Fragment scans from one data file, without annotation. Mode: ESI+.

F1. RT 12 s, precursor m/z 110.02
(68.99,146) (70.03,15) (75.75,10) (78.00,80) (80.51,11) (80.52,84) (83.00,378) (86.04,30) (86.05,12) (86.06,40) (86.08,21) (89.51,999) (97.00,12) (97.81,11) (98.51,139) (110.02,13)

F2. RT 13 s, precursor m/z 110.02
(53.76,19) (58.65,13) (58.89,11) (64.91,12) (68.99,133) (70.03,14) (78.00,72) (80.51,12) (80.52,37) (80.52,97) (80.53,27) (82.24,12) (83.00,352) (84.42,15) (85.51,13) (85.72,14) (86.02,12) (86.04,41) (86.05,14) (86.06,55) (86.09,32) (86.48,11) (86.75,11) (89.51,999) (93.51,13) (97.00,18) (98.51,131) (105.69,11)

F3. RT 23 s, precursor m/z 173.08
(58.65,72) (67.32,62) (75.53,64) (78.87,63) (80.52,88) (80.52,162) (80.52,465) (82.88,64) (86.02,120) (86.04,227) (86.05,128) (86.06,280) (86.50,70) (89.49,67) (97.76,60) (97.81,76) (115.98,60) (117.60,67) (124.50,65) (131.13,85) (132.00,271) (135.12,64) (138.81,59) (146.11,98) (154.58,133) (165.47,278) (169.86,193) (173.08,999)

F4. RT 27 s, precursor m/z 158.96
(51.55,32) (53.76,39) (58.65,29) (66.61,28) (69.88,26) (72.81,31) (78.87,24) (79.17,24) (80.52,270) (82.24,29) (86.04,107) (86.05,26) (86.06,129) (86.07,21) (86.09,73) (86.48,27) (87.81,22) (90.98,999) (96.85,25) (114.90,24) (115.13,29) (125.48,24) (131.14,23) (135.14,31) (136.75,33) (138.33,29) (149.08,21) (154.59,29)

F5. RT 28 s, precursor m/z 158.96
(51.55,39) (53.25,31) (56.88,22) (63.54,21) (66.61,23) (67.90,22) (67.96,23) (74.23,39) (75.74,25) (78.78,20) (80.52,331) (84.42,42) (84.86,19) (85.53,21) (86.04,31) (86.05,21) (86.06,55) (86.09,51) (87.12,20) (89.49,25) (90.98,999) (93.97,21) (100.44,22) (115.15,23) (124.50,28) (136.75,44) (140.30,27) (146.11,41)

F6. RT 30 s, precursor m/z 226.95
(80.51,37) (80.52,72) (80.52,216) (86.04,85) (86.06,93) (90.98,666) (136.76,41) (158.96,999) (163.80,36) (165.48,45) (169.86,145) (176.47,36) (176.49,48) (176.50,40) (176.58,35) (189.04,42) (189.12,368) (189.17,68) (189.22,38) (193.59,37) (193.64,60) (193.72,48) (201.23,40) (201.31,114) (209.16,83) (215.61,55) (215.71,38) (225.17,43)

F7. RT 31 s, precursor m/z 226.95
(58.65,55) (80.52,104) (80.52,64) (86.04,68) (86.06,108) (86.08,84) (86.09,47) (90.98,639) (115.13,43) (136.75,80) (146.11,42) (158.96,999) (165.47,89) (169.86,214) (189.02,54) (189.10,320) (189.13,540) (189.18,78) (193.55,45) (193.64,68) (201.23,70) (201.29,93) (201.31,148) (201.40,40) (209.16,55) (210.40,49) (215.59,40) (215.66,52)

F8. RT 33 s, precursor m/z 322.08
(80.52,477) (86.06,122) (86.07,90) (86.08,162) (165.47,210) (169.86,486) (176.48,119) (189.03,109) (189.07,202) (189.12,950) (189.18,172) (189.22,110) (193.64,178) (193.72,127) (197.03,108) (201.23,98) (201.29,131) (201.31,477) (201.39,143) (225.15,118) (258.55,130) (259.74,107) (302.96,98) (304.01,119) (304.04,90) (316.73,109) (316.79,249) (322.08,999)

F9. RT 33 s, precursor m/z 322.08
(80.51,101) (80.52,301) (86.06,113) (86.08,109) (118.35,67) (154.58,69) (165.46,81) (169.86,94) (173.88,71) (176.53,72) (176.57,101) (189.00,62) (189.12,786) (189.19,135) (193.64,112) (197.04,103) (201.31,166) (204.28,75) (215.60,75) (215.65,86) (215.68,63) (215.71,77) (240.34,67) (258.55,64) (280.11,63) (304.13,77) (316.76,295) (322.08,999)

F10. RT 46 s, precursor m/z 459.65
(131.13,87) (133.96,82) (154.57,88) (165.47,133) (169.85,306) (176.48,143) (189.12,661) (193.64,259) (193.72,115) (201.23,110) (201.29,87) (201.31,590) (201.39,173) (204.29,128) (215.61,115) (215.69,81) (241.52,82) (259.74,82) (302.96,80) (304.01,99) (304.05,83) (316.73,346) (322.08,999) (328.73,98) (337.70,403) (397.09,218) (429.37,107) (459.64,382)

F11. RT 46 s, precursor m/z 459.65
(115.13,58) (136.75,82) (149.07,59) (165.47,100) (169.85,109) (176.49,93) (189.06,100) (189.12,454) (189.20,63) (193.56,90) (193.59,62) (193.64,180) (201.23,135) (201.31,371) (201.40,64) (215.60,85) (240.21,61) (304.03,105) (316.72,65) (316.77,106) (322.08,999) (337.68,110) (357.94,68) (397.07,79) (397.13,91) (397.17,88) (429.36,68) (459.63,185)

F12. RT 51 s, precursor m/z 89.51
(55.12,41) (55.86,51) (56.12,128) (56.85,46) (61.98,41) (65.24,40) (67.31,42) (67.41,91) (68.99,211) (70.03,56) (72.81,62) (73.57,42) (75.75,72) (76.01,50) (76.57,45) (78.00,140) (78.08,49) (79.19,50) (80.52,480) (83.00,999) (83.59,51) (86.03,43) (86.04,183) (86.05,55) (86.06,213) (86.09,119) (87.28,41) (89.51,582)

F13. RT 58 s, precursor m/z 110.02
(68.99,144) (78.00,80) (78.87,14) (80.52,46) (80.52,30) (80.53,24) (83.00,370) (86.01,12) (86.04,28) (86.06,25) (86.07,11) (86.08,11) (89.51,999) (97.00,13) (97.81,11) (98.51,139)

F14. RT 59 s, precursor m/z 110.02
(51.55,21) (53.76,11) (58.29,10) (63.64,11) (64.23,12) (68.49,13) (68.99,138) (78.00,80) (80.52,61) (80.52,30) (80.53,20) (80.99,11) (83.00,372) (86.04,25) (86.05,12) (86.06,48) (86.08,27) (89.01,13) (89.51,999) (97.00,18) (97.82,10) (98.51,139) (106.76,15) (107.58,11)

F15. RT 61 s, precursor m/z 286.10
(80.52,75) (80.52,149) (86.04,42) (86.04,37) (86.06,113) (86.08,70) (86.11,30) (112.05,76) (147.12,34) (154.06,999) (154.58,36) (163.81,37) (165.47,63) (169.85,134) (189.06,51) (189.12,269) (189.18,51) (193.56,43) (193.59,35) (193.64,102) (201.23,48) (201.29,53) (201.31,130) (215.59,65) (240.21,41) (241.54,35) (258.54,34) (259.76,43)

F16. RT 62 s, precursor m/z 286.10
(80.52,132) (86.04,42) (86.09,36) (112.05,75) (131.13,36) (135.12,36) (138.32,31) (154.06,999) (165.47,71) (169.86,127) (173.88,40) (176.48,64) (189.03,30) (189.12,165) (189.17,31) (189.19,30) (193.63,32) (193.65,31) (193.72,32) (201.23,72) (201.29,35) (201.31,239) (201.39,60) (204.28,32) (215.64,41) (241.52,48) (259.75,30) (269.30,32)

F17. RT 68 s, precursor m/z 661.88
(189.01,101) (189.05,205) (189.12,999) (189.19,181) (189.20,182) (193.64,123) (193.72,110) (201.31,256) (201.39,106) (216.12,108) (225.15,135) (241.52,110) (269.96,111) (316.77,163) (322.06,252) (322.10,582) (322.11,578) (337.69,373) (397.16,180) (397.27,104) (398.06,129) (398.11,101) (459.64,365) (540.81,106) (554.62,106) (584.41,151) (655.18,170) (661.90,168)

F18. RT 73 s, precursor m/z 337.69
(80.52,439) (80.53,326) (86.06,243) (86.08,240) (163.81,121) (169.85,459) (173.88,102) (176.53,124) (189.06,169) (189.12,999) (189.18,164) (193.64,399) (193.71,211) (197.04,100) (201.22,118) (201.29,122) (201.31,488) (204.29,161) (210.40,137) (215.58,130) (215.63,102) (241.53,93) (259.75,118) (304.08,125) (316.76,125) (322.05,141) (322.07,186) (322.11,494)

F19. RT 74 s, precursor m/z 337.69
(86.04,107) (86.06,201) (86.08,135) (136.75,135) (146.11,81) (163.81,82) (165.47,192) (169.85,234) (189.07,116) (189.12,615) (189.19,109) (189.21,80) (193.56,84) (193.64,145) (197.04,69) (201.23,127) (201.29,76) (201.31,346) (204.28,83) (215.60,81) (215.63,69) (304.00,86) (304.07,73) (316.74,160) (316.79,238) (322.05,102) (322.09,999) (337.69,189)

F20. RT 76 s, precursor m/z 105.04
(56.01,57) (56.12,109) (56.61,49) (57.96,63) (58.29,71) (61.34,84) (64.23,70) (67.32,113) (68.49,68) (70.03,58) (76.01,66) (78.08,74) (80.52,999) (84.42,133) (86.02,67) (86.03,80) (86.04,206) (86.05,97) (86.06,236) (86.08,60) (89.49,63) (95.92,60) (97.47,61) (99.27,80) (104.88,59)

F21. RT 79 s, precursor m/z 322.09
(80.52,296) (80.52,700) (86.06,197) (86.07,82) (86.08,201) (114.91,84) (131.14,82) (136.75,106) (146.11,83) (165.47,160) (169.86,550) (176.48,126) (189.03,106) (189.12,999) (189.18,179) (189.21,119) (193.56,113) (193.64,337) (193.71,155) (201.31,248) (204.28,160) (215.59,92) (225.16,87) (258.54,84) (304.02,138) (304.06,106) (316.78,343) (322.10,671)

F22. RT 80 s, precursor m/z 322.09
(80.52,100) (80.52,247) (86.04,118) (86.06,154) (124.50,89) (124.52,107) (136.75,157) (165.46,225) (169.86,264) (173.89,117) (176.48,111) (189.02,98) (189.06,159) (189.12,999) (189.18,193) (189.22,93) (193.64,175) (194.57,93) (201.23,147) (201.31,411) (210.41,96) (215.61,104) (241.54,109) (304.01,124) (316.82,463) (322.02,117) (322.08,695) (322.12,525)

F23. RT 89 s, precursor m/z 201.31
(68.99,61) (73.54,109) (75.75,90) (80.52,446) (81.28,102) (83.91,58) (86.04,202) (86.06,260) (98.96,64) (138.33,98) (153.94,63) (159.87,55) (163.82,130) (165.47,168) (169.86,176) (176.48,102) (181.07,67) (189.13,999) (193.64,422) (201.10,228) (201.32,221) (201.40,103)

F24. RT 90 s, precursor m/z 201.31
(64.94,59) (70.65,72) (80.52,425) (80.98,50) (86.04,103) (86.06,222) (107.35,66) (115.14,75) (131.96,52) (146.12,94) (159.97,67) (160.79,66) (161.20,61) (163.81,66) (165.47,99) (169.85,134) (173.89,82) (176.49,132) (188.96,68) (189.13,999) (193.55,103) (193.64,137) (194.58,65) (201.31,295)

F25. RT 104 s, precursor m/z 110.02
(61.34,15) (68.99,143) (78.00,81) (80.52,20) (80.52,83) (81.28,10) (83.00,353) (86.04,11) (86.06,33) (86.09,34) (86.11,11) (89.01,14) (89.51,999) (97.00,10) (98.51,139)

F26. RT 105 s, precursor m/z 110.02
(51.55,18) (52.03,10) (64.23,12) (67.32,11) (68.99,149) (78.00,76) (80.51,12) (80.52,83) (80.53,16) (80.99,10) (83.00,388) (86.02,16) (86.04,19) (86.05,13) (89.51,999) (98.51,145) (107.35,11)

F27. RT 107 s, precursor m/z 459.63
(154.58,80) (160.83,52) (165.47,181) (169.86,201) (176.51,75) (184.93,78) (189.12,550) (189.18,107) (201.31,170) (201.39,82) (204.28,103) (215.62,53) (241.54,85) (280.12,55) (304.05,97) (316.79,242) (316.83,160) (322.08,999) (322.12,193) (322.15,75) (335.62,55) (337.69,303) (354.95,67) (391.24,112) (397.16,53) (397.24,55) (397.33,58) (459.64,493)

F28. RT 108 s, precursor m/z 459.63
(118.35,53) (165.47,174) (169.86,308) (176.49,69) (189.06,126) (189.12,601) (189.18,114) (189.23,58) (193.55,57) (193.63,65) (201.23,64) (201.31,258) (204.28,103) (210.40,90) (225.17,59) (241.53,81) (304.05,95) (316.81,250) (322.05,109) (322.09,999) (335.67,54) (337.70,108) (391.24,79) (397.11,150) (397.12,152) (397.18,80) (429.39,78) (459.64,225)

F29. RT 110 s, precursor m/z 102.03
(53.76,65) (58.65,62) (60.68,55) (61.01,999) (63.55,56) (63.64,85) (64.91,53) (68.51,60) (70.01,134) (72.55,55) (72.80,64) (75.74,70) (76.02,84) (80.52,250) (80.52,374) (80.98,60) (80.99,53) (81.52,376) (83.79,52) (86.02,75) (86.04,111) (86.06,115) (86.09,78) (86.11,71) (93.51,74) (102.09,58) (102.41,97) (102.43,53)

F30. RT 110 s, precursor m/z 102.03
(53.76,110) (56.12,78) (58.65,59) (61.01,999) (62.60,92) (64.23,55) (64.94,55) (67.32,90) (68.96,57) (70.01,142) (70.03,76) (73.38,75) (79.20,73) (80.52,653) (80.53,279) (81.00,58) (81.06,61) (81.52,459) (83.13,62) (86.01,67) (86.02,57) (86.04,133) (86.06,123) (86.08,146) (90.53,58) (91.19,56) (97.82,68) (102.42,63)

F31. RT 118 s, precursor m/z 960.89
(258.54,63) (259.76,89) (287.95,63) (304.01,83) (304.05,103) (316.78,152) (316.83,201) (322.09,999) (322.13,91) (322.15,80) (354.76,72) (391.24,72) (397.12,276) (397.32,70) (429.40,124) (459.63,653) (473.40,94) (540.51,190) (550.37,74) (643.21,70) (655.23,110) (661.86,144) (739.69,147) (778.34,73) (841.61,125) (917.28,64) (960.94,315) (961.21,102)

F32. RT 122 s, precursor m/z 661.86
(189.05,160) (189.12,728) (189.19,119) (193.64,215) (193.71,126) (201.31,271) (201.39,111) (210.40,87) (215.68,120) (241.53,121) (258.55,109) (280.11,89) (302.97,108) (304.14,91) (316.83,245) (322.08,999) (337.70,191) (357.95,122) (397.05,107) (397.12,127) (397.26,182) (397.33,128) (459.64,713) (473.40,133) (584.43,164) (643.17,90) (655.21,104) (661.89,210)

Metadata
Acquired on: LTQ Orbitrap Discovery (Thermo Scientific)
Preparation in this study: Reference compounds analysed by flow injection or reverse-phase UHPLC (Hypersil GOLD C18 1.9 um, 2.1 x 150 mm, Accela) on an LTQ Orbitrap with ESI, positive mode.
Study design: Reference compound standards were analysed by LC-MS or flow injection in positive ion mode to build a library for annotating the human adult urinary metabolome.
This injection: run type: standard
Data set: MetaboLights MTBLS20 - GNPS Annotation of the human adult urinary metabolome and metabolite identification using ultra high performance liquid chromatography coupled to a LTQ-Orbitrap mass spectrometer
MassIVE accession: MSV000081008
